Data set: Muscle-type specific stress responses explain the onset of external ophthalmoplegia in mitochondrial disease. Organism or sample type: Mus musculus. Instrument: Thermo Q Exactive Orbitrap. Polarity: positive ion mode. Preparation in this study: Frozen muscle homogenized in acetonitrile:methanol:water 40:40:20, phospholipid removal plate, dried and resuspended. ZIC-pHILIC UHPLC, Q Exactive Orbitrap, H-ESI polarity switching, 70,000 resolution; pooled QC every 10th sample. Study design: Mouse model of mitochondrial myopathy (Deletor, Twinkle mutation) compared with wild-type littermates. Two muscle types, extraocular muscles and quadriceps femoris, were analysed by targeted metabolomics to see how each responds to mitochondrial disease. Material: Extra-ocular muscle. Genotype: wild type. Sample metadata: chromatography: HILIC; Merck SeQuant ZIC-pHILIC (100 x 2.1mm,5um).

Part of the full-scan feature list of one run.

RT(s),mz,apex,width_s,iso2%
590,162.137,1.1e6,13,-
590,291.191,8.4e5,10,-
590,322.106,3.1e5,6,-
591,201.016,1.5e6,12,-
591,123.040,5.4e5,48,-
591,75.100,3.6e5,8,-
591,407.206,2.9e5,37,-
592,144.102,8.4e5,10,-
592,162.169,7.3e5,12,-
592,151.096,4.8e5,50,-
592,133.061,4.2e5,12,-
592,218.042,2.4e5,6,-
593,90.091,1.6e6,8,-
593,596.216,5.7e5,10,-
593,220.081,5.3e5,16,-
593,162.333,2.8e5,7,-
593,146.115,2.8e5,5,-
593,241.154,2.4e5,36,-
593,63.786,1.6e5,9,-
595,666.131,7.7e5,12,-
595,163.113,3.5e5,8,-
595,203.184,2.8e5,14,-
595,120.091,2.0e5,23,-
595,158.081,1.0e5,17,-
596,212.091,8.1e5,14,-
596,136.062,4.9e5,8,-
596,327.008,4.6e5,44,-
596,56.050,2.6e5,7,-
596,350.121,2.4e5,14,-
596,63.787,2.2e5,9,-
596,192.159,2.0e5,8,-
596,256.202,1.9e5,19,-
596,284.197,1.8e5,19,-
596,220.064,1.5e5,8,-
596,84.081,1.3e5,12,-
596,279.159,1.3e5,30,-
597,60.081,3.1e5,7,-
597,395.166,1.5e5,7,-
597,170.117,1.1e5,24,-
597,129.066,1.0e5,12,-
